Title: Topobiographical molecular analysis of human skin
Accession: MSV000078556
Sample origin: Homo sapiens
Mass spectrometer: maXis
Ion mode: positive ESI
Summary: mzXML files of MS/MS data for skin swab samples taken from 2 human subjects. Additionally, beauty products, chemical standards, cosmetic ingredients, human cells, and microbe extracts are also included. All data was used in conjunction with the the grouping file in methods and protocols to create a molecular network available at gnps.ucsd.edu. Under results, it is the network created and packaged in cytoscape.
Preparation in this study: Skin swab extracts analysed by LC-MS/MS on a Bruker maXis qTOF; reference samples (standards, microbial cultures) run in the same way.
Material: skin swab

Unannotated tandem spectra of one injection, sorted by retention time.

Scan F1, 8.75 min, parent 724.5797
722.3293	17
722.0330	12
517.4429	11
428.2760	12
409.2201	12
382.1133	19
381.1083	18
349.2643	11
339.3262	19
337.1048	25
330.2315	12
291.1916	13
255.2353	20
228.2056	32
227.2008	100
225.1708	14
207.2118	10
200.1714	38
199.1699	76
180.9921	10
173.1560	10
171.1413	30
157.0856	11
141.1197	11
133.1043	10
109.1012	13
105.0382	14
95.0910	12

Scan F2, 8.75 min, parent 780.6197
778.6642	8
778.6091	20
778.5378	13
777.6279	9
777.5778	9
773.0700	15
722.2026	8
466.3740	9
465.3655	14
429.2792	8
366.1401	32
365.1355	100
364.0501	8
344.1592	8
337.1038	16
283.2711	7
255.2326	10
233.1716	18
231.1985	7
209.1510	9
175.1308	13
173.1540	22
166.1308	8
160.1128	7
133.0837	25
132.1175	9
117.0907	23
115.1114	16

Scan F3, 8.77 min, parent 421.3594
377.3252	16
337.1041	9
325.2549	10
295.1848	9
293.1652	12
218.1601	11
217.1588	100
215.1803	13
211.1454	9
207.1116	15
191.1791	13
183.1302	11
173.1298	15
169.0986	9
161.1383	10
159.1130	10
157.0988	18
149.0228	59
133.1028	22
127.1475	15
123.1167	10
122.1084	10
120.0933	9
119.0843	25
111.0788	10
107.0487	11
105.0714	10
76.9090	9

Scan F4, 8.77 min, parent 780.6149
776.7283	7
772.5831	6
663.4711	9
625.3989	6
584.8301	6
462.3550	6
441.2948	6
409.2240	6
405.3359	6
367.1406	6
366.1383	19
365.7819	6
365.1356	100
357.2949	6
338.1071	6
337.1114	8
308.3012	6
296.1934	6
289.2325	6
273.2409	6
269.7128	6
231.1976	14
225.0407	6
224.0635	7
175.1305	11
174.1549	10
173.1523	19
115.1130	19

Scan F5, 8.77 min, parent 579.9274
579.9235	100
577.9487	62
577.4474	62
572.4204	8
571.9122	21
571.4087	15
570.4413	6
569.9334	19
569.4328	32
568.9341	39
561.5070	23
560.5014	40
405.3193	6
330.2441	7
298.7344	7
278.2482	10
272.1985	7
270.2551	8
269.7183	7
260.2366	21
248.2386	6
243.2076	6
233.1719	14
175.1316	7
173.1537	21
117.0917	11
115.1117	11
95.0871	7

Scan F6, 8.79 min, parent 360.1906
164.0788	13
163.0754	100
105.0333	35

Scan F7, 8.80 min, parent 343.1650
341.3954	7
341.3580	6
341.3029	8
341.2751	9
340.3907	7
309.2096	13
251.1420	5
240.2347	6
189.0508	8
171.1135	7
165.0766	6
164.0801	12
163.0755	100
136.1192	7
112.1522	7
106.0381	15
105.0327	71
97.0671	9

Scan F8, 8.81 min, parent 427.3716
425.4498	8
425.2889	11
411.3707	11
410.3464	36
409.3470	100
407.3260	17
395.2799	10
391.3408	8
379.2081	8
271.1089	8
269.1850	15
251.2329	9
229.1124	8
217.1975	13
203.1903	8
197.1287	9
191.1726	8
179.1765	8
175.1106	9
173.1000	8
158.0690	8
154.0824	8
145.1030	8
137.1371	11
121.0993	18
109.0980	13
107.0529	8
105.0700	15

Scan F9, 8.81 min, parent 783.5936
781.5927	66
781.0925	99
781.0023	5
780.5922	82
780.5016	4
777.5309	5
775.0547	6
773.0835	9
771.1629	5
691.8796	5
471.3121	5
423.3577	6
366.1395	31
365.1356	100
337.1010	15
291.2140	5
255.2346	4
233.1757	5
231.1951	10
214.1564	4
203.1591	5
175.1348	6
174.1552	7
173.1532	14
147.1024	4
134.1178	5
117.0894	6
115.1108	14

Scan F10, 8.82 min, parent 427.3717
425.3448	5
425.2813	7
411.3524	9
410.3484	29
409.3451	100
408.3417	5
407.3304	7
347.2275	4
269.1884	10
245.2292	5
235.1160	4
231.2082	5
201.1578	4
184.1227	4
175.1528	4
173.0979	10
161.1016	5
157.1006	4
149.1273	3
145.0993	6
143.0839	4
133.0630	6
131.0843	7
128.1080	3
123.1183	6
121.1021	6
111.0433	3
109.1013	5

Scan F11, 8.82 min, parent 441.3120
439.5063	60
439.3529	81
438.5091	100
427.6633	37
427.3837	40
423.3575	27
421.3589	38
417.2388	38
412.7551	40
396.3045	46
343.2525	42
323.2667	37
319.2931	44
316.2310	37
315.1500	37
305.2890	37
273.2247	37
240.1547	50
239.2405	37
219.1829	37
172.1242	37
143.0697	44
133.0972	44
131.0843	42
112.0849	46
109.1033	40

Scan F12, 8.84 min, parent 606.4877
604.4799	31
604.4123	45
601.4485	28
599.4559	27
598.9526	87
598.4545	80
597.9564	100
593.4203	27
591.5522	28
486.3518	26
408.3760	35
357.2928	26
356.7880	26
328.7483	28
318.2246	26
293.1730	27
262.1457	27
235.1404	29
234.1719	29
233.1763	63
231.1958	46
175.1297	28
173.1528	36
171.1188	27
120.9512	31
117.0896	47
115.1145	69
101.1003	28

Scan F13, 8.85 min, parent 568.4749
565.4053	10
533.4603	9
453.8148	9
434.2009	9
355.3323	9
314.2012	8
296.1968	11
295.1892	100
281.2471	9
277.1819	30
265.2419	9
232.1924	8
225.0766	8
213.1164	17
196.1038	9
195.1008	37
167.1070	11
166.8568	10
153.1018	9
151.1136	10
144.0941	8
135.0797	14
131.0843	8
115.1106	9
107.0847	8
105.0322	8
95.0503	9
91.0537	10

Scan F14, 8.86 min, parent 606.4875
604.4532	8
603.9330	12
600.9232	17
600.4247	24
599.4509	10
598.9630	15
598.4559	65
597.9547	100
469.8327	7
365.1316	17
330.7393	10
290.2391	6
289.2337	9
283.2622	11
272.1979	16
269.7160	13
243.1758	7
233.1765	12
232.2001	9
231.1965	12
219.2064	7
175.1333	9
173.1523	25
117.0921	11
115.1112	19

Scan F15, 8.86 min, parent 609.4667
607.4686	51
606.9707	100
606.4671	73
600.9367	11
600.4312	12
599.4501	5
598.9603	23
598.4587	42
597.9546	47
577.4857	8
424.3647	24
423.3625	97
405.3212	6
327.7604	5
309.2181	5
301.2122	6
299.2470	6
289.2385	5
269.7201	7
233.1795	9
232.2011	5
231.1942	14
214.1539	7
175.1607	5
174.1531	5
173.1534	30
117.0940	6
115.1106	18

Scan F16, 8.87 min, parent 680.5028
678.5431	6
677.4598	6
665.4642	13
664.4596	19
663.4548	53
607.3828	10
551.3422	7
496.2706	6
495.2673	9
440.2077	8
439.2031	28
384.1470	6
383.1389	46
367.1424	9
366.1410	30
365.1351	100
339.1107	6
338.1104	22
337.1039	55
327.0788	26
307.1015	10
295.2617	8
262.1122	5
261.1085	7
251.0403	6
205.1592	7
175.1317	5
147.1145	6

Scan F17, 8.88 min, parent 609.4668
607.4701	42
606.9691	100
606.4688	93
600.9310	13
600.4359	14
599.9593	5
599.4602	6
598.9608	19
598.4564	32
597.9559	26
577.4771	5
424.3640	20
423.3608	62
387.2732	4
386.3034	6
330.2409	4
328.2730	6
301.2208	6
299.2394	4
298.7372	5
272.1997	6
243.1761	7
233.1735	15
231.1955	10
174.1524	6
173.1538	20
117.0917	6
115.1119	11

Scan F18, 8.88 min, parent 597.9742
596.4700	34
595.5114	33
595.4640	43
589.4508	45
560.5118	37
429.2785	34
328.2598	44
317.1762	83
311.2163	38
299.2365	41
298.7374	77
295.1856	37
289.2379	37
272.1959	61
269.7196	74
261.2145	36
260.2371	32
241.1943	39
234.1811	40
233.1728	60
231.1938	68
214.1555	33
175.1291	35
174.1592	35
173.1549	100
141.1145	39
117.0901	83
115.1124	50

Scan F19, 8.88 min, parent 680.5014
678.5870	5
665.4576	29
664.4546	58
663.4512	100
608.3870	8
607.3899	24
552.3397	6
496.2678	12
495.2677	24
441.2139	6
440.2082	28
439.2007	50
384.1425	14
383.1405	53
366.1426	30
365.1362	83
339.1073	5
338.1076	12
337.1053	70
328.0798	9
327.0780	35
293.2208	5
273.1886	5
269.7130	5
261.1100	8
251.1606	5
251.0466	12
174.8766	5

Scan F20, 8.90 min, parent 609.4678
607.4696	58
606.9697	92
606.4668	100
602.4368	4
601.4357	6
600.9354	10
600.4313	17
598.9551	17
598.4561	26
597.9523	27
423.3595	5
356.7802	4
347.2802	6
330.2350	4
327.7591	5
301.2154	5
298.7410	10
289.2390	6
272.1961	6
269.7213	4
243.1748	5
233.1738	7
231.1949	7
175.1330	5
174.1546	5
173.1536	26
117.0907	8
115.1116	8

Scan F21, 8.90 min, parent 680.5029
678.4617	4
677.4464	3
665.4567	17
664.4583	48
663.4532	100
662.7443	3
608.3857	5
607.3900	9
551.3245	3
496.2748	10
495.2627	11
440.2094	17
439.2025	50
384.1474	10
383.1408	39
366.1385	14
365.1365	60
364.1790	4
338.1078	10
337.1038	30
334.1270	3
327.0764	26
307.1101	7
261.1128	5
251.0469	9

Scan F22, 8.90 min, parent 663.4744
661.4645	28
661.4071	22
608.3906	21
607.3895	75
551.3355	20
506.7841	19
495.2747	31
440.2054	21
439.2013	54
439.1116	17
384.1411	21
383.1396	82
360.2249	17
328.0775	23
327.0781	100
311.2232	15
308.1198	15
307.1142	22
291.2120	15
252.0542	20
251.0529	32
214.1513	16
207.1288	15
197.1929	17
149.0986	17
120.0781	16
117.0855	15
109.1033	17

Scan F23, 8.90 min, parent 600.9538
599.4432	37
598.9570	57
598.4554	100
597.9547	45
597.4385	17
365.1347	17
356.7768	21
330.2279	13
317.1718	38
301.2148	19
298.7379	15
289.2334	18
272.1991	16
270.2204	22
269.7175	16
251.1837	13
243.1794	17
241.1955	13
234.1805	13
233.1729	17
232.1960	18
231.1972	22
214.1553	23
175.1334	22
174.1569	23
173.1540	47
159.1379	16
115.1102	35

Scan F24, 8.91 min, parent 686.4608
683.4865	61
679.1572	67
675.4885	61
666.4662	78
665.4525	92
650.5474	64
644.4410	75
611.9381	67
571.4544	61
517.8229	72
436.3204	69
429.2805	100
425.3743	78
409.3890	78
386.2600	61
384.1354	75
381.2202	97
321.2453	100
316.2061	64
298.2364	72
283.7285	67
274.2180	64
272.1969	61
195.1128	69
157.1230	72
141.1144	61
134.1086	64
121.0649	72

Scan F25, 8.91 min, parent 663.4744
661.4653	13
660.4911	14
609.3975	14
608.3943	32
607.3890	47
552.3274	16
551.3207	17
495.2701	22
440.2079	13
439.2054	63
385.1430	14
384.1436	36
383.1384	95
365.1381	15
341.2990	14
329.0761	13
328.0807	23
327.0780	100
313.1586	12
278.7004	16
251.0456	22
243.1759	21
216.9220	11
181.0535	11
173.1528	16
147.1176	19
135.1142	17
91.0498	11

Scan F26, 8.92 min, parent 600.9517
599.4378	17
598.9554	38
598.4549	100
597.9560	27
485.3427	15
365.1345	15
359.2555	19
357.2806	15
331.2365	15
330.2408	22
327.7592	28
317.1722	24
301.2175	13
299.2487	13
298.7422	31
291.2145	17
289.2351	28
270.2197	21
269.7164	30
243.1755	24
241.2001	15
231.1959	25
214.1563	23
173.1544	76
117.0894	28
116.1150	14
115.1119	38
101.0950	13

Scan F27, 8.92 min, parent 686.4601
684.5118	41
667.4766	46
666.4607	100
665.4620	50
644.8040	41
632.4940	41
625.5378	43
597.4465	41
540.3723	48
499.4166	41
447.3026	41
430.2942	44
418.3356	41
388.2982	48
384.1463	41
367.1557	44
299.0505	41
296.2651	72
291.2219	52
289.2012	46
286.9928	43
272.2065	43
245.1282	46
239.1480	46
235.1554	39
233.1869	80
135.0796	39
119.0866	41

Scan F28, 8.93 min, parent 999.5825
999.5810	4
996.7362	3
986.7409	4
809.3561	3
794.4026	3
745.4470	4
688.4527	4
687.4423	7
686.5186	4
686.4352	14
685.4331	18
665.5107	3
616.9350	3
597.3153	3
519.3936	4
440.2410	3
391.2540	3
385.2093	4
348.2467	4
339.1107	3
338.1073	18
337.1048	100
336.1760	3
318.1747	3
242.1799	3
215.1511	3
174.0885	3

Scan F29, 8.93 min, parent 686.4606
683.5021	78
666.4498	73
665.4615	100
601.4305	88
559.4409	47
496.2803	47
471.8729	61
361.2480	49
330.7482	49
328.0933	47
311.1809	49
309.2761	63
297.2790	45
291.2288	51
261.1100	49
247.1402	45
236.1703	55
235.1677	45
233.1758	57
214.1578	49
209.1452	47
206.1427	45
205.1049	49
193.1514	57
173.1524	51
157.1226	45
145.1005	57
111.1165	61

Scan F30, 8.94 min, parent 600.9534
599.4458	34
598.9535	81
598.4601	89
597.9528	96
501.8857	19
386.3067	21
365.1413	33
347.2841	21
330.7409	23
330.2333	35
327.7614	19
317.1729	25
301.2184	36
298.7400	29
289.2356	33
272.1975	45
270.2180	51
234.1757	20
233.1766	35
231.1941	45
214.1555	21
185.1320	19
175.1326	25
174.1507	21
173.1545	100
117.0906	27
115.1123	58
101.0947	19

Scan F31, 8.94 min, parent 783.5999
782.0986	20
781.5975	54
781.3755	3
781.2100	4
781.0942	100
780.5936	73
780.3597	5
772.5836	5
772.0788	3
487.3358	3
429.2795	4
371.2435	3
369.2567	3
367.1407	4
366.1401	13
365.1346	69
255.2308	3
234.1707	4
233.1734	4
231.1986	7
176.1328	4
175.1322	4
174.1531	4
173.1540	20
117.0915	12
116.1169	5
115.1106	8

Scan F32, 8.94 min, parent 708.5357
707.0229	3
706.5042	3
705.4888	4
664.4503	15
663.4513	19
662.4778	3
607.3873	4
497.2818	3
496.2669	6
495.2664	10
465.3524	6
453.2556	3
440.2014	6
439.2064	17
383.1427	20
368.1412	5
367.1389	10
366.1378	18
365.1355	100
327.0777	9
310.2697	3
241.1878	3
225.0585	3
171.1388	4
147.1168	6
133.0950	3
99.0437	3

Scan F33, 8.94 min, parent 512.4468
509.3966	4
419.3759	5
252.2296	4
239.1603	4
228.1593	4
212.1384	17
211.1324	100
207.1373	4
195.1388	8
194.1311	5
193.1210	34
182.8208	4
177.1105	4
175.1113	4
147.1162	7
142.0785	5
137.1324	4
135.0773	4
133.0995	6
129.0537	14
121.0612	4
119.0842	14
113.0572	4
105.0691	6
102.0641	4
101.0599	9
99.0442	15
95.0910	4

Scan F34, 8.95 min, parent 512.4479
510.3915	5
494.3954	4
365.1281	4
313.1798	3
212.1344	17
211.1322	100
195.1369	4
194.1271	7
193.1228	25
175.1142	6
165.1269	5
133.1017	12
129.0555	5
121.0977	3
119.0844	4
117.0881	5
113.0597	8
109.0644	5
105.0704	4
100.0496	5
99.0422	7

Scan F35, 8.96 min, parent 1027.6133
688.4531	3
687.4280	4
686.4401	9
685.4327	14
664.4618	8
496.2763	4
495.2635	3
439.2095	4
367.1443	4
366.1378	31
365.1347	100
311.0828	3
219.2063	3
219.1828	3

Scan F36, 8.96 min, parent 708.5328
706.5679	9
705.5151	5
664.4542	14
663.4553	28
607.3887	7
554.3691	5
496.2719	4
495.2660	23
441.2073	4
440.2140	6
439.2005	31
389.2315	5
383.2103	5
383.1431	16
366.1401	31
365.1360	100
328.0779	6
327.0771	17
323.2879	7
292.2205	5
291.1237	4
269.2478	7
252.0435	9
243.1774	5
243.1015	4
175.1527	5
174.1568	5
115.1172	4

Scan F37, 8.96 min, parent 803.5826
801.5693	11
800.5061	12
795.1373	10
780.8608	9
734.5195	14
733.5056	33
693.5016	9
664.4588	8
663.4599	11
635.4630	15
592.2147	8
554.8701	9
551.3406	10
548.8030	8
496.2672	17
495.2635	15
397.9367	8
383.1441	8
365.1447	10
338.1147	10
337.1006	16
211.0935	9
186.1343	8
159.0754	8
147.1184	8
142.1232	10
141.1128	100
112.0870	27

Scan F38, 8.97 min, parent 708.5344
705.4933	5
664.4608	12
663.4503	22
607.4076	6
496.2654	4
495.2651	9
465.3441	3
440.2053	7
439.2020	17
384.1392	5
383.1436	10
367.1367	4
366.1385	22
365.1360	100
359.2633	4
329.2315	3
328.0805	6
327.0768	8
307.1040	5
266.2563	3
244.8266	3
197.1008	3

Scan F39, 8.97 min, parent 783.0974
781.5964	34
781.0958	97
780.5952	100
775.5422	3
772.0662	6
365.1371	16
337.1028	7
313.1940	3
233.1759	5
231.1979	4
174.1569	4
173.1544	21
117.0891	8
115.1127	13
115.0779	4

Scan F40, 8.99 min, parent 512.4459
510.4044	18
480.3979	8
451.3824	9
382.3311	8
365.1585	8
300.3172	10
245.1719	9
241.1693	7
241.1394	6
213.1451	14
212.1380	16
211.1344	100
193.1237	30
177.1107	8
176.1170	9
175.1115	14
151.1497	8
151.1130	7
147.1119	8
145.1077	8
133.1015	21
133.0653	8
129.0526	8
125.0590	8
121.1008	9
114.0679	8
113.0594	14
105.0749	7

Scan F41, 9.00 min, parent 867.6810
865.6727	50
865.1279	37
859.1395	34
783.3795	42
713.5512	37
625.4138	44
578.3810	34
523.3499	44
473.3729	37
365.1403	47
309.2724	34
289.2418	48
275.2197	35
255.2302	63
252.1918	39
231.1941	69
215.1570	35
200.0228	40
185.1212	40
177.1488	34
175.1327	42
173.1537	100
151.1644	47
117.0936	55
100.0495	34

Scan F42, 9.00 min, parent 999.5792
997.6863	5
996.3514	5
983.0350	4
856.6357	5
779.5445	4
687.4451	6
686.4371	12
685.4982	4
685.4376	25
664.9059	5
632.9543	6
494.7402	4
417.2344	4
380.1882	4
357.2686	5
339.1129	4
338.1071	15
337.1049	100
336.2819	5
335.2253	5
271.0237	4
223.0557	5
175.1316	4
173.1429	5
173.1219	5
142.1223	4
107.9702	5

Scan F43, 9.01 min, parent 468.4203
468.4218	7
466.1891	13
453.3529	7
451.3763	12
445.7901	7
433.3614	15
421.3456	12
407.3237	7
363.7995	7
331.1678	7
271.2561	7
240.1483	9
235.1128	7
223.8879	6
196.1383	16
195.1373	100
177.1279	31
169.1223	32
149.1301	6
149.0949	6
147.1144	9
139.0787	12
137.1277	8
135.1140	22
134.0947	7
131.0910	7
107.9639	6
107.0861	12

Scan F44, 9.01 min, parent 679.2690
677.4802	3
665.4570	6
664.4547	37
663.4529	100
608.3903	4
607.3899	6
496.2708	7
495.2635	18
441.2023	3
440.2034	9
439.2019	47
385.1494	3
384.1460	12
383.1406	51
366.1406	8
365.1358	62
338.1086	5
337.1053	39
328.0792	5
327.0795	35
307.1083	6
283.2605	4
252.0416	3
251.0448	9

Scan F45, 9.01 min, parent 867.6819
865.8077	47
865.6985	55
865.6310	72
863.5561	51
784.0974	51
701.3986	70
696.7095	47
604.4261	57
577.3581	53
556.4305	49
524.3335	83
523.3444	85
465.3438	49
439.3030	45
424.3267	49
395.8056	49
338.0999	45
337.0980	49
312.2199	51
307.2233	47
298.7419	55
255.2344	74
231.1981	68
175.1306	77
174.1567	87
173.1528	100
118.0949	55
117.0911	72

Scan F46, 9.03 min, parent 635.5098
633.5775	56
633.4701	100
633.4195	56
629.4493	63
627.4666	53
600.4426	36
596.7180	41
577.5062	44
387.2663	36
381.3520	38
347.2754	38
337.1016	67
330.7410	38
311.2300	41
301.2137	39
297.1625	38
294.9423	36
285.0192	38
267.1199	42
236.1902	36
235.1768	34
233.1749	36
195.0961	34
175.1105	39
173.1503	94
169.1089	36
116.0748	34
115.1110	39

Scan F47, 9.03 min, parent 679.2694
677.4539	5
665.4631	10
664.4583	25
663.4529	84
608.3982	4
607.3865	12
496.2617	4
495.2625	21
440.2060	12
439.2032	36
417.3116	4
384.1417	18
383.1416	34
366.1387	39
365.1350	100
338.1083	11
337.1053	39
335.1800	4
328.0806	7
327.0765	21
291.2118	4
284.2678	4
283.2626	5
261.1061	6
251.0480	12
243.1005	4
214.1520	4
147.1158	5

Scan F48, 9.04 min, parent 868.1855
864.6851	36
859.6971	27
850.6290	27
815.5562	27
708.6320	29
556.4446	30
531.9064	30
523.3616	53
464.7350	36
405.3158	29
396.3649	30
365.1399	35
350.2495	32
325.2140	27
311.2300	30
310.2767	30
277.9111	27
255.2279	43
233.1678	49
231.2008	32
199.1296	31
185.1320	35
174.1591	27
173.1530	100
158.1189	29
117.0902	93
115.1105	66
115.0727	60

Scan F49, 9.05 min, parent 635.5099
633.4695	31
633.3365	23
632.5123	34
629.9554	46
627.9875	66
627.4791	73
626.9706	100
624.4744	18
603.3856	18
395.3656	22
394.1659	18
372.1981	22
337.1037	27
327.7635	38
311.2593	19
309.2830	19
284.2578	25
270.2194	29
243.1805	29
234.1799	28
233.1720	19
215.1278	25
211.0926	37
203.1449	19
174.1699	23
173.1552	49
117.0893	39
115.1151	25

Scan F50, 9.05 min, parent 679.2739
676.5061	4
665.4520	5
664.4528	21
663.4500	43
608.3676	4
607.3853	6
551.3229	5
496.2804	4
495.2675	12
472.8602	4
440.2085	7
439.1983	34
417.7870	4
384.1419	4
383.1411	17
366.1379	15
365.1352	100
339.1040	5
338.1088	11
337.1046	42
328.0831	5
327.0768	17
283.2657	7
261.1100	5
251.0470	7
215.1483	4
177.1502	4
117.0874	4

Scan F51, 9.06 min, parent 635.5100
633.5121	17
633.4306	14
632.4752	11
632.3596	19
630.4484	11
630.2961	12
629.4532	23
628.4826	24
627.9753	42
627.4749	96
626.9746	100
603.4686	11
505.3329	14
414.8256	16
365.1412	15
330.2351	15
301.2172	15
298.7409	32
291.2153	15
289.2366	17
269.7201	24
251.2108	13
233.1716	25
231.1971	26
175.1336	15
173.1550	63
117.0901	38
115.1113	51
